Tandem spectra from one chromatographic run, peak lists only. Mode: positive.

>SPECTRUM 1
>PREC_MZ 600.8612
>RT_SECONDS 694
#Peak m/z	Abund
90.9745	15
158.9595	20
159.9652	34
161.0443	16
165.1080	18
179.0965	15
200.9467	25
223.0901	18
226.9477	100
227.9483	17
242.9198	17
260.9477	15
294.9405	34
327.1362	21
329.0070	16
336.9290	14
343.1586	17
352.9081	23
353.1773	15
354.8774	13
362.9195	85
363.9132	20
364.9314	19
366.3699	14
366.8882	15
394.0455	16
394.8637	15
430.9164	88
462.8670	19
498.9232	13
540.8797	15
542.8764	16
563.8110	16
566.8796	22
598.5089	17
599.0105	14

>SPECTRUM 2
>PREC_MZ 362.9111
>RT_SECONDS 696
#Peak m/z	Abund
90.9841	14
129.9937	12
134.1056	14
158.9769	100
159.1263	4
159.1714	6
159.9785	8
161.0274	9
166.0719	9
193.0613	6
215.0614	15
226.9715	34
230.0794	22
232.0809	27
242.0699	12
246.0934	9
258.1614	11
324.3979	7
327.2550	5
358.2799	6
361.1941	6

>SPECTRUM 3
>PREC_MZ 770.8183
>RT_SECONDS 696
#Peak m/z	Abund
90.9860	3
151.1375	3
158.9794	14
197.9954	4
226.9707	100
227.9782	5
292.9766	5
293.1606	4
294.9285	4
294.9590	16
295.9622	4
297.0205	4
362.9573	61
363.9613	10
363.9948	3
364.9516	4
366.9473	4
378.9697	4
430.9486	33
431.0122	4
431.0482	3
431.9371	7
431.9627	5
432.9552	5
436.9108	4
459.9244	3
463.0027	5
469.9535	3
498.9415	8
506.9839	3
566.9297	5
634.9385	8
635.9156	4
699.5723	3
699.8829	4
702.9665	5

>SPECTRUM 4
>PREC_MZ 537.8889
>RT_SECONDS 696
#Peak m/z	Abund
128.9655	14
129.9959	32
158.9783	34
159.9760	13
164.8125	17
181.0934	11
197.9896	23
199.0161	17
200.9703	100
221.9937	16
226.9713	33
227.9812	15
237.2020	18
243.9655	8
249.2820	10
259.1505	16
265.9830	34
266.9896	12
267.9482	5
268.9656	13
275.2360	19
284.3206	12
305.1949	12
336.9591	27
343.1631	20
362.9551	10
369.2384	12
446.3885	16
534.7804	9
535.3881	16
536.3557	12
536.3879	7

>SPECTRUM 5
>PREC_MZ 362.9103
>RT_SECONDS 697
#Peak m/z	Abund
90.9918	39
130.0069	16
133.0932	12
158.9877	100
159.0189	15
180.1692	14
226.9869	45
229.8243	17
230.0956	51
231.0925	26
232.0893	28
232.7574	8
240.0923	16
241.0978	11
242.0829	15
344.2709	12
361.2372	10

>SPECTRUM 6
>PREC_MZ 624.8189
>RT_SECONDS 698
#Peak m/z	Abund
130.0182	19
132.1237	21
158.9850	28
200.9768	36
201.0844	15
205.0722	15
218.9529	14
226.9853	100
228.9832	15
231.9655	12
263.2885	13
266.0034	16
283.1025	18
285.9696	16
298.9541	15
306.0330	19
336.9760	52
341.4074	19
344.1342	15
352.9516	21
362.9945	17
368.9571	16
387.2578	17
388.4023	21
408.0975	15
419.2843	17
419.4291	13
434.9578	12
435.2982	14
472.9714	16
520.6517	15
564.4434	15
565.5551	14
575.5004	16
615.2446	15
622.5480	12

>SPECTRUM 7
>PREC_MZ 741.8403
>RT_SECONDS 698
#Peak m/z	Abund
130.0137	17
158.9894	16
159.9993	16
174.0115	15
192.1019	15
200.9831	24
226.9865	73
242.9787	20
266.0018	100
268.9770	16
284.0175	15
294.9892	13
303.0252	20
333.9995	18
336.9821	28
345.2132	14
362.9773	39
363.9829	13
378.0115	13
379.9760	13
398.1037	14
401.9938	25
404.9744	18
419.0053	17
439.9364	15
446.3384	15
446.9698	15
469.9978	15
472.9661	23
495.4060	16
500.5670	17
511.4238	13
539.2625	14
566.9776	31
677.5898	15
739.7839	13

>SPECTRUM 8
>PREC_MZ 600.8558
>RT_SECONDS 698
#Peak m/z	Abund
111.9314	6
135.0266	9
149.1162	8
158.9877	42
161.0053	7
200.9814	18
216.9509	7
223.1271	7
226.9864	100
227.9985	7
239.0300	11
243.9694	7
265.9986	7
272.2150	9
280.9500	8
294.9782	26
296.9855	9
298.9665	9
301.0984	9
307.3122	7
311.3447	7
322.3018	7
352.9404	9
362.9802	17
363.9963	7
364.9919	7
369.9480	8
426.9176	9
430.9733	17
431.9908	7
437.2354	8
465.4867	7
474.9470	8
512.3289	8
515.5099	7
542.5676	9

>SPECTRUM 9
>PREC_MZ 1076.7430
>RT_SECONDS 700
#Peak m/z	Abund
226.9812	100
227.9937	24
242.9566	17
257.0313	17
271.0106	18
294.9764	20
362.9720	33
370.2758	19
373.6922	14
394.9155	20
409.2021	18
430.9725	28
432.9655	21
446.9461	16
464.9134	14
487.1979	14
498.9687	31
499.9812	15
520.4490	15
566.9604	28
602.9755	15
627.4252	14
651.9389	24
667.9626	15
673.9875	20
695.1992	20
702.9401	18
734.9578	18
758.1671	14
802.9023	14
808.7386	14
822.9278	18
838.9781	23
847.9689	19
949.9775	22
964.9550	17

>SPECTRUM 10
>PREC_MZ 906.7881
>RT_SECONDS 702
#Peak m/z	Abund
226.9504	67
227.9554	7
228.9527	7
246.1809	8
294.9370	19
352.9006	7
362.9220	54
362.9799	9
364.9200	8
421.9070	6
430.9122	100
431.9192	17
432.9183	16
432.9957	7
447.9103	7
488.8747	8
495.8475	10
496.9206	8
498.9008	48
498.9856	8
501.9196	8
505.8554	7
566.8909	33
567.9023	11
573.0267	7
622.3372	7
634.8744	15
637.8182	7
702.8533	18
702.8896	7
706.4732	7
706.9307	7
801.8140	10
838.8306	10
873.5740	7
903.5314	7

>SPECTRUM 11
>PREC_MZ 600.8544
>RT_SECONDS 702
#Peak m/z	Abund
90.9773	11
122.9244	10
158.9632	34
200.9517	23
216.9202	14
226.9510	100
226.9945	12
227.9611	18
243.9378	12
255.9211	9
259.9098	11
261.0983	12
290.1473	9
294.9427	24
318.2437	11
326.9103	28
326.9489	9
343.2249	10
354.8886	9
362.9258	31
363.9325	9
364.9238	12
394.9272	15
396.8913	12
404.3842	14
430.9120	73
432.9197	13
462.8591	11
467.1592	9
471.4577	14
498.8996	44
502.8876	10
504.8890	12
565.3538	19
566.8754	42
598.9048	13

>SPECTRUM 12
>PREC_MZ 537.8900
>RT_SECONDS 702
#Peak m/z	Abund
129.0084	8
129.9876	34
147.9943	12
158.9618	23
174.9439	13
193.1604	10
194.9986	13
197.9707	24
197.9947	14
200.9512	100
221.9703	9
226.9487	51
237.1167	11
249.1469	12
265.9583	37
266.9773	9
268.9353	14
281.8745	8
284.2384	8
285.2963	9
293.1790	8
301.2071	12
330.9736	14
336.9344	9
378.1579	11
391.1985	8
406.2192	13
407.1985	8
420.8244	8
431.3366	11
434.7865	15
436.2277	19
468.8082	17
497.2933	9
520.5255	11
535.3638	8

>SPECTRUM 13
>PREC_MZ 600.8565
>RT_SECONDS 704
#Peak m/z	Abund
90.9756	8
158.9609	8
200.9606	7
226.9514	100
226.9833	17
228.9482	6
230.9218	5
259.9136	6
265.9579	8
289.1690	5
294.9327	6
309.9888	8
326.9029	7
327.9184	8
336.9169	8
341.2119	6
362.9292	33
363.9352	7
368.8816	7
397.9793	6
429.6776	7
430.9161	39
431.9332	7
432.9221	9
465.2223	7
477.2148	7
493.1137	8
498.9062	10
500.8958	5
502.8753	5
534.4077	5
558.5051	8
566.8900	9
585.4910	5
594.2881	7
598.4338	11

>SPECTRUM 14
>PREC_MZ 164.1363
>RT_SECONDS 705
#Peak m/z	Abund
105.0622	9
115.0669	8
117.0565	9
117.0716	6
119.0719	8
120.0800	19
121.0881	9
122.0934	9
132.0829	10
133.1141	5
134.0972	100
135.1039	94
136.1082	33
136.1646	7
137.1114	6
138.0896	6
146.0952	9
147.0889	9
148.1090	27
148.1277	4
149.1187	18
150.1265	13

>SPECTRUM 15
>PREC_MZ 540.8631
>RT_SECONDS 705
#Peak m/z	Abund
129.9875	59
130.9895	27
135.0004	11
137.0718	21
158.9648	30
174.8180	9
195.0962	14
197.9923	18
198.9877	17
200.9509	100
201.1496	13
202.9658	13
226.9512	47
240.9696	16
243.9352	10
252.8680	13
265.9594	24
269.0338	13
270.9730	15
307.1605	8
328.0841	16
336.9388	9
379.9255	9
479.4041	13
537.6052	5
538.2376	14
539.2446	10

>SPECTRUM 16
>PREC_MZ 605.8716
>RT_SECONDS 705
#Peak m/z	Abund
90.9827	10
129.9890	10
132.9833	7
135.0059	11
158.9637	9
182.9492	6
194.1245	8
197.9717	17
200.9521	100
218.9202	8
226.9516	32
232.0543	7
249.1505	6
252.9724	6
262.9673	10
265.9623	24
266.9617	13
294.9364	8
297.1218	7
302.9996	6
336.9300	9
354.9043	6
362.9286	7
363.1779	8
369.8569	6
401.2694	7
419.3486	8
435.1859	9
447.9028	7
466.8849	6
480.9522	5
514.8997	9
535.2498	8
602.4423	6
603.4191	10
603.5419	6

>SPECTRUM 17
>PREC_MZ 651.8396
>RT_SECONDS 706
#Peak m/z	Abund
158.9634	15
174.9337	10
200.9491	10
209.9485	12
226.9526	100
242.9254	10
243.9351	12
247.1690	10
258.0878	8
258.9197	6
265.9653	9
270.9794	8
279.1118	9
280.1201	9
294.9541	14
308.8578	10
309.0327	6
311.9328	8
333.9460	8
362.9286	14
363.9214	8
378.9406	8
430.9099	10
446.8961	8
472.9048	17
483.0448	10
498.9063	13
526.2996	6
558.8715	7
563.1044	9
585.1680	7
613.0097	7
649.3302	12
649.3931	11
649.4392	15
649.4874	10

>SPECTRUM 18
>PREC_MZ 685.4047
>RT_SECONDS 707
#Peak m/z	Abund
123.1231	39
153.0459	24
158.9649	76
216.7767	27
216.9172	59
226.9505	100
227.9462	40
228.9612	41
242.9288	42
243.9410	31
265.9669	33
294.9368	32
295.1180	25
310.9205	31
333.9566	32
336.9164	40
341.1929	33
343.9334	29
362.9257	29
380.2276	25
404.9289	38
430.9156	35
498.9193	37
534.1584	37
561.8013	29
584.5900	40
588.4796	26
600.8842	24
607.3803	31
611.5122	45
614.5377	33
617.5113	31
625.5639	37
646.8876	27
649.6137	37
678.4490	25

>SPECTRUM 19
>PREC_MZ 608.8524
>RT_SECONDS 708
#Peak m/z	Abund
129.9914	10
130.9894	8
142.0937	7
158.9634	12
197.9750	4
200.9512	100
226.9510	27
228.9509	4
242.9288	5
261.1178	7
263.1897	5
265.9617	19
266.9677	7
268.9430	5
268.9648	8
270.9988	5
281.1668	8
294.9377	4
306.9578	6
335.1106	6
336.9298	17
336.9858	7
352.2543	4
362.9350	7
375.1339	5
377.3188	6
380.9770	4
409.1891	4
432.9173	10
434.8698	7
457.2333	6
473.1924	4
481.3139	5
511.4348	5
556.8405	5
606.4194	6

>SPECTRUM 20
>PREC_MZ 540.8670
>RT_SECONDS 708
#Peak m/z	Abund
129.9859	13
135.0011	7
158.9577	13
167.0642	11
192.9973	12
197.9753	10
198.9987	14
200.9504	100
201.0223	11
201.0675	6
201.1635	9
202.9882	11
203.0704	9
203.1272	8
226.9518	49
227.2646	5
230.9336	11
243.9371	12
252.0897	8
265.2796	13
265.9640	31
271.9826	12
272.0482	13
292.1646	9
311.0369	12
323.9083	12
350.0912	10
362.9157	9
374.9220	10
380.1035	12
455.2312	9
471.2376	15
498.3949	13
507.3070	18

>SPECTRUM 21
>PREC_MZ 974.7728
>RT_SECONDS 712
#Peak m/z	Abund
90.9774	9
158.9573	25
226.9509	38
242.9132	7
243.9379	9
270.9750	8
309.1299	22
309.1895	11
362.9239	32
430.9108	100
431.9106	9
498.9021	53
499.1682	7
499.9003	13
514.8701	8
565.5482	9
566.5283	7
566.8922	30
567.8962	12
568.8850	10
634.8806	31
636.8740	7
652.4777	10
685.4315	16
686.4529	9
702.8577	16
703.8846	9
706.7988	8
732.8654	10
756.4124	8
760.8359	8
786.8274	10
805.4478	8
818.7585	10
838.8074	9
906.8120	13

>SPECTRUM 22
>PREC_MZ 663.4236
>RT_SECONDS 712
#Peak m/z	Abund
158.9632	25
162.9382	15
191.9343	19
197.9752	14
200.9490	18
226.9483	28
265.9624	17
281.9382	22
321.8591	13
351.1719	18
352.8867	18
353.0952	17
362.9253	46
386.1413	16
405.9106	17
406.9176	21
420.8847	21
434.2682	19
495.2650	60
495.3455	16
496.2781	40
497.1427	16
497.2758	18
498.2615	21
527.0527	19
547.2127	16
551.3291	91
552.3424	57
607.3904	100
608.3845	36
609.3943	23
610.4102	14
631.3612	15
642.5064	18
660.4577	15
661.3582	17

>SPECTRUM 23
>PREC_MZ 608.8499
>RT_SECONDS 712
#Peak m/z	Abund
129.9841	24
135.0011	13
184.0785	14
184.8895	13
197.2199	9
200.9506	100
226.9499	49
227.9672	9
228.9508	8
243.9348	10
261.1853	9
265.9654	30
266.9613	11
294.9424	9
296.9464	15
298.9148	10
305.9648	7
309.3264	16
311.9149	12
322.9812	8
331.1005	12
333.1243	14
336.9219	15
362.9292	12
378.8938	11
379.1340	15
385.2736	8
404.9328	11
475.0514	9
510.3102	13
543.0725	10
543.5040	7
575.3589	11
605.1016	12
606.3702	11
606.4732	8

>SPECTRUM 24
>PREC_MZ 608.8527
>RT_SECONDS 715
#Peak m/z	Abund
129.9852	17
158.9676	15
200.9519	100
201.9500	16
226.1720	13
226.9485	38
265.9640	49
266.9757	13
268.9402	15
270.3258	15
270.9788	12
294.9428	17
310.9051	16
310.9349	12
311.2878	15
311.9412	17
336.9303	78
362.9305	28
401.9378	31
404.9106	49
405.9368	18
406.9519	15
409.1510	15
430.9201	28
447.9104	28
472.9080	27
498.9041	14
502.9040	15
515.8846	15
516.9160	15
541.2682	12
541.8888	15
570.5364	15
586.8520	15
606.8980	17
607.2854	12

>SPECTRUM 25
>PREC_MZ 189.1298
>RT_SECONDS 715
#Peak m/z	Abund
90.1030	3
91.0557	11
118.0690	12
120.0832	11
121.0918	12
122.0881	6
134.0962	100
135.1001	12
146.0887	7
148.1173	16
149.1204	31
150.1218	20
162.1297	12
172.1001	9
174.1126	10

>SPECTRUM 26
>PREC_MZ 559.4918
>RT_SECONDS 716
#Peak m/z	Abund
116.9902	9
129.9875	18
140.9674	11
158.9651	42
166.0608	15
191.0898	20
200.9528	15
216.9208	14
218.9155	16
219.9185	6
222.9719	14
226.9524	100
227.9534	13
230.9241	12
231.0890	23
242.9238	10
265.9653	18
285.0425	15
294.1732	15
319.2276	15
361.2588	13
366.9132	12
373.9649	8
392.8597	15
409.2193	14
425.8922	12
431.3391	10
434.9079	14
503.8862	10
516.5314	9
540.3979	14
547.5415	8
553.7480	9
556.4301	8
556.5052	20
557.5291	8

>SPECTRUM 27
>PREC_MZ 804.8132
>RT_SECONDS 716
#Peak m/z	Abund
158.9661	34
226.9530	100
242.9238	12
265.9653	27
294.9414	33
295.9543	16
311.2491	20
362.9264	59
363.9267	14
398.9182	14
401.9325	12
423.2021	12
430.9166	40
431.9180	13
432.9197	14
434.4903	14
438.1819	16
465.1037	14
488.8599	16
499.8958	19
500.9064	15
530.8485	16
531.3590	18
560.5453	14
566.8861	22
598.8254	12
598.8596	13
599.8535	14
600.8737	12
634.8748	14
657.3398	14
702.8582	18
716.4968	15
736.5751	14
770.8577	22
802.4668	17

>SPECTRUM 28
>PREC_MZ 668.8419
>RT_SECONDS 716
#Peak m/z	Abund
158.9672	32
215.1079	12
226.9527	100
227.9583	12
228.9490	14
237.1426	12
256.9679	14
268.9434	12
294.9416	17
327.9123	10
330.8488	11
341.1726	13
362.9296	40
378.8919	11
394.8873	10
411.8646	11
420.8839	10
430.9153	59
431.9138	12
433.9097	10
444.0043	11
464.9149	10
465.2282	14
472.9005	12
487.4528	10
498.8950	17
502.8771	9
536.9199	13
566.8928	27
608.8655	11
625.0097	12
634.1329	12
634.8778	31
636.8823	12
641.8289	10
667.0035	10

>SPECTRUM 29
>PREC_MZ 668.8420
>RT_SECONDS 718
#Peak m/z	Abund
158.9610	28
200.9553	11
216.9181	19
226.9504	100
227.9577	27
243.9418	21
294.9395	19
301.1841	14
330.8482	12
362.9256	47
363.9329	16
394.3001	13
395.2729	13
430.9149	48
431.9220	28
432.9104	12
436.4289	11
437.2068	18
465.1758	12
465.2156	18
467.1868	15
498.3431	12
498.9055	14
499.9260	17
501.9617	11
517.4490	13
518.9259	12
559.5129	11
566.9000	44
573.8486	17
599.0630	12
634.8796	17
638.8464	15
665.4355	12
665.5451	17
666.5038	14

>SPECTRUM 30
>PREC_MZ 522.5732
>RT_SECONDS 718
#Peak m/z	Abund
135.0038	40
186.0881	75
200.9440	45
205.0840	100
226.9503	78
227.9439	70
230.9252	53
249.1039	71
259.0709	49
270.9735	86
271.9080	51
317.1219	36
317.1892	89
339.1605	52
343.2115	63
389.2029	49
389.2540	67
393.1746	84
436.5038	41
451.3344	34
455.2963	25
463.2677	71
480.8091	73
504.2740	63
519.4701	37
520.3913	25
520.5411	42
520.5820	32

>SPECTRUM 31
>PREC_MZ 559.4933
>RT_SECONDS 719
#Peak m/z	Abund
123.1121	28
150.9311	17
158.9620	36
159.1902	11
200.9512	21
216.9185	33
218.9136	48
219.1125	39
221.1381	22
226.9518	100
227.0667	23
227.9509	33
230.9306	21
260.1090	24
289.1653	25
352.8979	28
358.1469	29
366.8962	32
391.7029	12
406.8937	13
422.1854	28
422.8645	17
424.2776	21
431.3329	31
445.3619	43
495.2544	14
495.4492	25
530.9162	39
551.9672	13
557.3104	14
557.3808	23
557.4654	19

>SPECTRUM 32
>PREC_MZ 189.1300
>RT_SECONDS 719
#Peak m/z	Abund
106.0620	16
122.0545	13
130.0663	17
134.0976	100
135.1020	12
148.1106	14
149.1179	55
150.1249	14
159.1009	21
160.1030	26
172.0945	16
173.1037	7
174.1125	15

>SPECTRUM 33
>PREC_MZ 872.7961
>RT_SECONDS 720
#Peak m/z	Abund
158.9599	14
197.9666	19
226.9512	100
227.9536	20
228.9475	18
230.1416	18
265.9625	17
286.8546	17
294.9460	27
354.9146	22
362.9276	50
363.9244	15
373.2009	17
378.9166	14
391.3203	17
394.3180	20
430.9180	26
431.9252	21
464.8647	15
469.9332	18
498.9079	46
566.8975	48
567.8974	19
613.3435	15
634.8636	31
651.9838	16
673.9044	16
691.4799	16
700.5104	20
702.8643	25
723.0168	14
734.4654	17
801.5936	15
838.8421	26
869.4255	17
869.6544	16

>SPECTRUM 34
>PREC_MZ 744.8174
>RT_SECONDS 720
#Peak m/z	Abund
134.9986	18
158.9615	25
200.9515	18
201.9628	16
226.9512	100
242.9191	23
265.9571	60
268.9416	18
333.9489	27
336.9268	21
337.2996	17
362.9228	19
363.9282	17
381.2928	18
401.9357	43
403.9398	19
404.9139	67
406.9171	18
430.9190	34
432.9457	17
442.7191	15
446.8660	17
469.9159	32
472.9032	71
473.9063	21
498.8887	17
500.4782	15
537.9037	17
540.8888	26
566.8825	20
605.9073	17
608.8798	29
621.5426	16
634.8707	18
685.5997	16
742.5310	17

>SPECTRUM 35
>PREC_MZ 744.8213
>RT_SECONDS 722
#Peak m/z	Abund
200.9530	20
226.9500	100
227.9583	14
242.9134	25
265.9613	39
270.9727	22
336.9229	41
362.9290	35
363.9402	15
375.9382	15
401.9390	27
402.9371	16
404.9118	33
406.9496	15
430.9214	69
446.9047	14
469.9310	49
470.9210	27
472.9075	32
474.9386	28
475.9456	15
498.9017	18
499.8960	19
530.4440	17
537.9157	15
538.9622	18
540.8875	28
579.9032	15
605.9345	16
607.0471	16
608.8755	24
649.8676	16
651.8630	21
687.1234	17
697.4915	15
741.5655	19

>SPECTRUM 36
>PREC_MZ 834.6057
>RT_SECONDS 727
#Peak m/z	Abund
135.0192	6
158.9612	12
173.0796	7
189.0469	9
226.9511	100
227.9695	8
294.9406	32
294.9906	7
352.8999	7
354.8933	13
357.1183	6
362.9228	48
367.1847	6
420.8723	6
423.0840	6
428.9375	7
430.9105	77
434.8975	6
490.8689	9
495.1110	7
498.9025	15
502.4536	6
564.9266	7
566.8884	12
567.8632	7
624.8604	7
627.5098	6
646.4099	6
696.6011	6
702.8681	7
734.8148	7
817.5037	7
825.5867	6
828.8092	7
831.5214	6
832.6926	6

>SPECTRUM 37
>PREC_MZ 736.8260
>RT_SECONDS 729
#Peak m/z	Abund
158.9611	18
226.9482	100
227.9390	15
227.9635	9
265.1291	11
265.9609	10
294.9394	12
306.2105	10
360.1892	10
362.9250	18
364.0027	9
394.0479	9
394.8384	9
404.8987	10
420.8633	9
430.7892	11
430.9120	32
432.8943	11
437.1740	10
446.8685	9
462.8484	10
465.2084	12
472.9216	9
498.9007	23
502.9255	10
512.9636	9
515.8976	10
530.0424	9
532.8640	9
533.1810	10
566.8922	23
634.8739	20
635.8845	9
702.8702	25
731.4938	12
733.5298	9

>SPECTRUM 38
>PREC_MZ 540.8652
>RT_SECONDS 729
#Peak m/z	Abund
129.9899	17
135.0096	14
158.9606	19
159.9676	11
183.1418	14
200.9496	100
226.9547	31
227.9600	11
243.9376	13
250.9931	16
265.9604	45
267.9624	14
268.9386	14
269.0353	18
270.9816	10
271.2661	12
310.7510	14
335.0797	15
336.9273	45
339.0440	13
362.9272	13
380.9245	11
383.8940	12
388.8464	11
404.9108	12
404.9828	16
405.3714	11
405.9406	12
446.9274	20
447.0158	12
469.3491	13
506.4665	12
537.5694	12
538.3356	11
539.2503	11
539.3474	13

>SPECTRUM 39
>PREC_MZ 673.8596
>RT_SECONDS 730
#Peak m/z	Abund
90.9753	14
129.9866	41
158.9615	30
184.9812	10
200.9545	58
201.9458	9
226.9499	100
227.9579	10
245.1393	15
265.9640	94
266.9609	12
267.9829	16
269.9413	13
276.9310	13
293.1107	10
294.9227	16
294.9500	12
310.9066	9
336.9261	57
362.9345	29
363.4158	11
379.9244	10
397.0972	11
400.9095	13
401.9223	24
446.8828	16
446.9123	12
489.3188	24
502.8627	11
516.8718	14
525.0117	13
537.4976	12
541.4266	11
548.8007	14
635.4576	9
657.2079	9

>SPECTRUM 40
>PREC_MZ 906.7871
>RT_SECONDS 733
#Peak m/z	Abund
158.9642	7
223.1244	4
226.9497	45
242.9253	6
243.9182	4
265.9563	6
266.0634	4
294.9344	11
301.2129	4
362.9246	28
421.9095	4
428.1130	4
430.9114	100
431.9099	4
432.9030	4
462.8959	4
465.3784	4
498.8965	46
500.9010	4
501.8910	6
503.4125	5
566.8842	23
567.9038	4
624.8347	5
634.8723	11
639.3597	5
664.8556	4
702.8586	4
703.8835	4
704.8607	4
732.5821	4
743.3515	5
770.8493	5
834.6682	5
838.8437	7
839.5626	4

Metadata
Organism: Acropora yongei
Acquired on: maXis
Study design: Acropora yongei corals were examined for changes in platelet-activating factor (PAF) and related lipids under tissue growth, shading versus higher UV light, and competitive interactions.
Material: coral tissue extract
Method: C18 UPLC, positive ESI, maXis Q-TOF
Extract: 70% methanol
Title: Coral response to environmental and endogenous stimuli
